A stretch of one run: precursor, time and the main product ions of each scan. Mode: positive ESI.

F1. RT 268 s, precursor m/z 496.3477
72.0161:41 85.8697:44 98.9697:30 104.0972:42 105.1019:52 118.0802:41 146.0860:45 165.1688:48 184.0661:100 214.1091:29 219.0132:47 226.9452:35 257.0226:47 259.0519:31 259.1801:38 266.1901:35 271.0388:30 277.0793:31 283.0758:26 295.1145:23 313.2726:41 314.1342:29 315.2707:20 316.1544:33 335.1377:27 336.8700:23 342.1745:22 354.9329:44 359.6865:49 381.1929:33 400.9658:24 419.2483:34 475.1351:25 479.3205:19 480.7852:26 496.3480:22

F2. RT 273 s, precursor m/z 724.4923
111.9671:16 120.0601:17 157.0926:16 184.0675:29 216.1487:15 238.1210:15 242.1567:24 243.1391:19 244.1422:19 294.9364:21 301.1014:17 307.1768:19 309.1256:17 310.2683:27 323.1042:15 334.0637:19 365.6610:20 370.1679:18 437.0349:15 437.1879:100 438.1991:49 438.2310:18 453.1743:19 480.0651:15 486.8763:18 489.7603:18 496.2983:16 504.1252:16 541.2581:17 573.7476:19 624.8563:21 643.1051:23 648.3224:17 659.8829:16 674.8595:19 721.6311:15

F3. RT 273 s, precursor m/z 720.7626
184.0720:8 201.0733:8 217.0710:11 219.1779:7 233.1916:14 257.1339:7 298.1226:11 304.2825:10 305.2098:6 308.2028:8 428.6573:7 434.2444:8 437.1899:100 437.2477:8 438.1934:27 443.2582:10 470.2252:9 476.8317:10 523.2705:11 536.7361:10 538.1290:9 578.0350:8 598.2798:15 601.3397:10 603.3270:10 630.9034:6 634.3863:8 635.6798:11 639.7644:10 664.8137:10 681.3198:11 694.3643:7 706.4850:7 706.8129:11 707.0616:15 718.3960:12

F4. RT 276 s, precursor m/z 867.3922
156.8907:13 215.1320:14 226.9510:11 265.1846:11 275.0890:12 292.0905:8 334.3694:10 408.8964:17 435.2070:10 437.1974:15 438.1880:21 452.0814:12 453.1100:8 453.1665:100 454.1680:45 454.3182:12 455.1634:19 456.1724:13 525.2661:8 526.2514:12 549.2208:8 602.4968:8 605.5480:10 686.8568:11 720.7766:7 725.3453:9 738.7702:7 756.0444:13 780.9117:10 790.7554:10 796.7473:9 809.7725:10 822.0588:7 845.2654:15 847.0248:9 865.5377:7

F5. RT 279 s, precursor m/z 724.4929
156.9778:10 185.0702:7 203.0558:7 240.0929:10 270.9828:8 311.1562:7 311.2103:5 312.1727:6 355.2286:8 397.4592:6 418.3642:7 430.1001:6 437.1905:100 437.2407:7 438.1127:6 438.1909:26 439.2060:9 443.7651:12 447.3221:7 454.1627:6 489.2451:10 496.5287:10 517.7736:5 521.0927:6 527.1459:8 553.5089:6 610.2959:8 634.2508:9 638.7532:7 653.8048:8 659.7651:9 665.1418:7 667.8281:7 677.2233:10 701.3805:10 721.8715:8

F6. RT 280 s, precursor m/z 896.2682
45.0154:20 106.0430:33 136.0699:24 157.1225:24 217.1151:29 221.0741:100 302.1623:32 373.1982:30 437.1890:19 447.2424:21 490.2713:26 491.2806:22 496.3339:20 575.3262:31 622.8341:21 645.3373:24 646.3738:29 700.1696:21 703.4026:75 703.8912:27 704.3957:21 714.2057:28 732.3383:28 754.1746:27 759.4014:19 760.9483:23 762.8044:20 784.9197:27 806.6503:32 811.7380:20 815.6766:22 818.4746:23 818.8902:27 833.6791:25 833.8055:20 842.4969:29

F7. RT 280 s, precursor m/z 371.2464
127.9443:59 129.0924:46 137.0441:20 137.0767:19 149.0271:69 159.1115:40 183.0513:57 183.9758:62 185.0297:25 185.1163:70 197.1347:59 209.1338:75 211.0429:47 259.1478:23 272.2913:69 281.6915:54 299.1817:80 325.2070:49 327.1761:52 329.1858:100 330.1879:35 333.2098:53 334.8534:44 334.8898:53 352.9825:31 356.9896:56

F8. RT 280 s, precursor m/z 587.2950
84.9815:23 104.0956:20 129.0947:18 133.0810:18 146.0858:22 173.0743:24 215.1262:20 233.1248:16 244.1205:16 295.2373:22 316.1436:21 339.0386:20 343.1539:21 344.1423:21 363.1849:15 372.1957:22 410.2411:17 431.9218:14 437.1846:100 438.1944:84 439.2088:11 442.9108:12 453.1692:23 460.2526:18 465.1183:15 472.1558:11 476.6712:25 479.3158:17 482.1949:14 486.2488:16 491.2718:14 518.3264:12 539.1450:24 557.2602:9 576.2237:16 585.3045:15

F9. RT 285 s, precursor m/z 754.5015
152.8869:8 158.0867:8 184.0594:8 226.9540:9 229.1473:9 230.1513:8 232.1780:12 233.1826:8 235.1279:12 252.1180:12 287.7611:11 290.7387:9 300.1909:8 335.3888:9 340.2446:8 340.2793:100 341.2802:41 342.2976:13 361.6736:9 366.9749:9 437.1907:43 437.2368:13 438.1931:30 451.2146:10 461.1878:13 465.1484:10 490.5401:11 491.2939:10 515.9195:12 520.7706:8 623.7332:10 697.4688:17 713.3819:8 714.3228:9 730.3369:8 735.2756:8

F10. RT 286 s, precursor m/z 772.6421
104.0449:28 104.1058:36 118.0758:26 177.0554:23 184.0688:100 185.0676:27 302.1208:24 326.2124:32 339.2878:21 341.2218:22 349.2991:22 358.0768:25 379.1754:24 437.1934:32 438.2046:22 453.1630:28 483.2615:29 497.1365:18 555.3129:20 556.7988:37 556.9033:19 574.2388:24 579.0305:18 581.1053:22 589.0408:25 593.8938:21 605.8221:29 622.1194:18 624.3494:18 630.9487:20 652.0565:18 667.3042:20 671.3859:25 711.5179:24 753.2134:28 770.4614:23

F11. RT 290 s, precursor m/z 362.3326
77.0311:20 80.9978:19 102.0817:12 132.0842:11 144.9413:9 145.0563:19 145.1090:5 146.1159:24 153.0496:19 206.9246:21 209.7821:17 212.2311:11 227.0474:13 229.8409:10 233.1860:30 236.0506:12 238.1153:17 239.8254:18 240.8525:6 249.0541:12 252.1185:8 256.2642:38 257.2607:12 283.8834:18 296.9256:10 300.2858:100 301.2894:58 303.1494:6 328.8558:9 329.1951:14 344.2648:16 345.0663:17 349.1882:18 353.1551:12 360.1096:18 360.3512:14

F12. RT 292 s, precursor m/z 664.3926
134.9977:12 150.0809:15 151.0550:17 169.1327:9 175.0994:14 194.0549:16 226.9394:13 261.1346:11 326.8888:8 329.1661:11 338.9183:18 341.2775:16 357.0015:13 366.1337:11 386.3066:11 388.2564:14 403.1244:8 437.1880:100 438.1992:11 439.2346:11 451.9891:15 455.7019:14 465.2178:9 483.1967:11 504.3272:9 510.1208:9 523.8270:12 529.1315:11 532.8862:9 545.2332:12 557.1437:12 587.8690:11 601.1019:10 603.9442:12 609.3442:15 625.2357:17

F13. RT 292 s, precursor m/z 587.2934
104.8829:8 114.0677:22 135.0856:18 171.0529:17 173.0761:51 177.0610:12 244.0961:17 255.1539:19 306.1113:7 315.1580:15 325.1860:14 337.3269:24 340.2895:16 415.1728:9 418.2716:17 418.8456:23 427.3205:10 437.1931:100 437.2397:24 438.1970:38 439.1930:15 439.2513:7 459.2381:15 460.2473:16 483.2142:12 483.8573:21 484.2425:16 507.4641:12 521.1439:19 523.8224:17 526.8457:7 544.9637:16 556.3457:17 560.2616:25 567.2528:12 584.2231:16

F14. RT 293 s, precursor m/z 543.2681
53.9243:12 115.0685:10 123.0699:13 126.0990:14 127.0650:14 129.0970:14 132.8953:9 150.9253:10 186.0054:12 189.0788:11 210.9968:10 217.1365:15 250.0941:10 253.1143:11 264.0714:11 290.1964:12 308.2625:13 328.2316:10 336.1400:13 337.6774:11 341.1669:17 350.1588:12 383.2076:11 395.8035:15 415.8781:11 437.1903:100 438.1962:16 439.1971:10 465.9128:13 469.2296:11 471.1408:12 493.2807:11 523.1300:9 535.7600:9 540.9995:14 541.2679:12

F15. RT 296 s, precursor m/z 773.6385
78.0841:15 96.1106:13 102.0454:12 104.1038:11 120.0776:10 184.0671:100 185.0730:10 199.1737:8 213.1582:10 226.9451:10 243.1424:8 246.0892:13 249.1510:8 251.0988:12 278.1167:8 286.1367:10 297.0623:8 352.2840:8 409.1943:9 414.7589:11 430.2573:8 437.1923:27 438.1912:19 445.2127:9 454.1737:10 455.1409:10 460.7395:11 521.1296:10 553.3785:11 564.7529:9 590.9063:10 601.8184:11 603.2786:10 625.9415:9 683.9714:8 770.5777:12

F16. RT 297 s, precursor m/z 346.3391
109.9406:26 110.0116:5 132.0914:30 133.0995:32 150.1855:30 153.8948:25 184.9054:19 187.1441:20 232.9276:34 232.9549:7 264.1717:25 265.1718:19 283.0724:26 284.2865:100 285.2973:21 295.2648:31 301.9274:22 303.1871:28 312.1134:26 328.3217:25 329.0647:19 331.0418:25 344.3124:20 344.3570:38

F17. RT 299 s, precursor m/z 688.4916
99.0390:7 102.0494:9 119.9948:10 158.9585:16 199.1484:12 206.9042:11 262.0738:11 274.0967:8 274.2686:100 274.9669:8 275.2712:19 276.2679:11 285.2455:12 296.2433:20 297.2611:7 314.1834:8 315.1857:11 340.2780:11 343.2350:9 372.2226:11 438.2026:9 463.7764:7 486.0910:10 516.2585:10 531.4030:9 543.1948:7 549.5099:8 554.7645:8 563.0519:8 573.1285:9 580.9519:8 584.2895:7 598.3093:9 627.2311:7 647.0569:9 686.2833:9

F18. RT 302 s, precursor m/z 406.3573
109.0912:11 146.1105:27 149.0905:9 154.9234:13 176.1197:11 184.0690:21 190.1145:11 220.8545:14 239.2464:16 240.0349:8 247.0767:6 252.0394:13 258.9561:17 300.1878:13 300.2855:100 300.8639:6 301.2883:22 303.1077:11 312.7572:16 313.2500:12 319.1901:16 321.2051:10 327.2486:13 330.9010:15 333.3157:9 339.2218:13 343.2834:15 344.3182:39 344.6745:6 345.1992:9 345.3190:13 351.9297:8 357.2270:7 374.8455:11 384.0302:8 389.2763:12

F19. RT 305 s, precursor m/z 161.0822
96.0228:72 97.9903:57 105.0254:55 105.0600:47 107.0105:52 115.9580:41 116.9628:41 123.9963:40 138.0147:100 138.0568:46 140.1429:24 145.0680:50 146.0786:56

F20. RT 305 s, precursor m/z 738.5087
173.1170:6 184.0666:21 254.1469:7 257.1882:6 276.9565:9 295.1620:7 306.1595:6 307.1489:7 323.1328:7 356.1104:7 369.1122:6 405.1794:8 414.9247:7 429.2630:6 431.2274:10 437.1920:100 437.2388:11 437.2804:9 438.1905:19 438.2461:7 439.2074:7 439.2144:11 442.1615:6 451.1976:7 453.1636:6 455.1576:6 470.9805:7 529.2997:7 552.5032:7 558.6981:7 616.8505:6 624.7072:6 634.2861:7 656.3561:7 661.4324:6 734.5843:8

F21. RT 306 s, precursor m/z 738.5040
120.0885:7 124.1138:7 136.0769:6 151.0669:6 183.9434:6 184.0685:6 185.0676:6 201.1185:6 225.0995:7 228.9726:5 242.1568:7 289.3055:5 320.1642:7 324.2855:6 327.2264:6 353.2666:5 367.7299:5 368.2603:5 385.3407:7 437.1902:100 438.1900:32 439.2088:6 453.1560:13 454.1672:5 459.2586:8 504.6615:8 518.3580:8 554.7972:6 557.1756:7 560.0157:6 566.1909:9 571.7622:5 583.1357:6 587.9451:6 632.3836:6 693.9609:5

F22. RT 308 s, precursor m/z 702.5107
119.0790:6 123.1162:6 129.0947:5 141.1221:6 180.9658:4 201.1017:3 228.9486:4 232.0962:5 241.9278:4 247.8369:5 249.2955:4 288.2372:4 288.2859:100 289.0518:3 289.2880:19 290.2979:7 291.3599:3 305.0189:5 326.1585:4 331.1865:5 337.2533:4 357.1702:5 380.2261:4 409.1620:5 409.8344:4 410.1647:5 425.0691:3 437.1907:16 438.1922:7 460.2911:4 541.3232:3 542.7360:3 549.1650:5 574.3247:4 612.7810:5 636.1418:4

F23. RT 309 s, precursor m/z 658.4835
97.0590:14 101.0569:9 119.0811:11 183.1725:13 190.8804:8 206.0523:8 208.8376:10 235.1127:9 236.2184:11 241.1056:12 244.2601:100 245.2578:10 253.1680:11 300.1599:9 310.2567:8 316.9401:12 320.0896:9 343.1872:9 345.3948:15 378.2579:13 388.0364:11 401.0612:7 409.1620:12 427.2623:10 437.1852:21 438.6588:8 445.0489:8 453.1608:10 520.8026:11 522.8204:8 527.0870:8 544.3036:9 561.0804:8 563.1087:8 614.9943:10 655.3884:13

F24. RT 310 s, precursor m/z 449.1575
110.0656:31 119.0746:13 121.0957:13 141.0535:11 157.0602:15 173.1171:12 175.0123:15 181.0220:10 184.0676:8 186.0894:14 198.0437:14 205.1223:14 213.1116:7 228.0464:14 233.0489:13 240.0499:13 243.0803:15 254.1597:17 259.1126:17 260.9927:9 331.0453:9 337.0198:100 338.0227:22 338.9947:9 354.2134:12 355.0279:12 363.0826:14 391.0914:11 393.0851:47 393.1518:14 394.0920:12 394.1060:18 395.0872:13 407.1483:9 430.8393:13 443.1538:19

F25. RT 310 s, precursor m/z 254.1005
62.9796:49 99.1320:53 107.0908:49 118.8749:37 119.0805:100 123.0478:16 128.9772:40 134.0260:67 135.0741:73 136.9836:42 137.0534:53 141.0346:44 144.9722:72 154.9926:43 160.0389:72 161.0018:49 169.0419:56 181.0621:60 185.0054:39 198.9743:19 201.1186:41 203.0106:37 210.0498:53 212.9229:45 216.9246:51 221.0405:54 225.1533:58 227.0560:36 234.9450:32 251.0293:51 251.0577:46 251.8843:15

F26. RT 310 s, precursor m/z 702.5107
115.8466:22 118.0823:18 145.0537:14 155.0768:17 173.1211:17 178.1080:19 184.0637:34 217.1298:17 249.0473:23 286.1939:18 288.2838:100 289.2901:32 293.2034:18 294.1820:16 298.1743:15 339.9221:17 413.2610:16 413.8638:16 429.7456:22 431.6532:18 435.2402:23 437.1881:56 437.2722:14 438.1928:25 453.1608:18 469.1216:14 472.3115:15 473.8001:14 498.3128:16 505.2294:14 510.5155:14 567.1666:16 631.6935:17 656.0557:14 673.8679:14 673.9144:23

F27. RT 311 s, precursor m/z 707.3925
157.9817:10 170.0575:10 183.9785:10 184.0703:14 185.0752:10 186.0705:10 254.1471:11 265.1588:11 284.2552:10 287.1675:12 288.9200:9 289.1060:11 289.2846:12 296.2159:9 302.1141:10 311.1615:9 317.1208:11 330.9513:10 355.2252:11 363.4126:10 368.3064:10 394.7157:12 405.9048:12 409.9956:10 425.1923:10 430.3564:11 437.1897:100 438.1888:45 439.1927:10 440.0058:10 442.9822:10 452.4962:11 453.1679:11 522.1884:11 594.9272:12 643.8071:10

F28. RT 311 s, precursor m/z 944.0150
104.0997:51 120.0733:68 121.9885:47 136.0700:72 163.0532:47 168.0785:62 173.0517:58 274.1067:66 329.2018:67 411.2776:29 437.1914:100 439.2341:52 439.3300:36 478.3322:44 512.1983:56 532.3254:53 534.2873:48 545.2325:56 602.8487:44 663.7733:36 726.1066:36 738.8408:53 749.1568:46 761.7667:62 765.1199:79 796.6016:29 799.4623:33 800.0474:33 801.8267:51 801.9844:33 833.0156:41 846.0352:48 866.9551:29 917.0709:69 922.2475:49 923.4684:42

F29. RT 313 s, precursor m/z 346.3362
93.9558:13 118.0586:17 121.0739:9 145.0921:10 150.1003:11 155.0472:10 186.9646:8 200.1419:11 201.1414:15 209.0851:12 211.0200:10 222.7745:2 223.7556:5 230.8765:12 230.9158:2 240.2691:10 255.0203:9 262.1498:5 264.1665:12 265.1719:12 284.2928:100 285.3005:10 295.1932:11 298.3086:11 329.3212:8 346.3343:27

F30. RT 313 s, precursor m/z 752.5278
185.0705:13 199.0896:14 215.1410:12 229.1144:13 293.2242:10 308.1928:11 331.3099:10 336.1365:11 336.2241:14 336.2605:13 340.2737:11 341.2773:9 350.1180:11 364.2839:13 396.2590:11 436.8942:11 437.1898:100 438.1903:60 439.1917:10 440.1913:11 442.2793:8 445.0912:10 453.1570:11 454.1782:9 496.3300:11 509.6892:13 557.1011:9 592.2422:10 597.2932:10 607.8861:11 621.4056:11 631.1243:14 636.3129:8 651.5289:12 678.3226:9 685.0598:9

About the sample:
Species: Homo sapiens
Instrument: maXis
Run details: extract: ethyl acetate then methanol; clinical group: cystic fibrosis; material: sputum
Dataset: Old Sputum Longitudinal
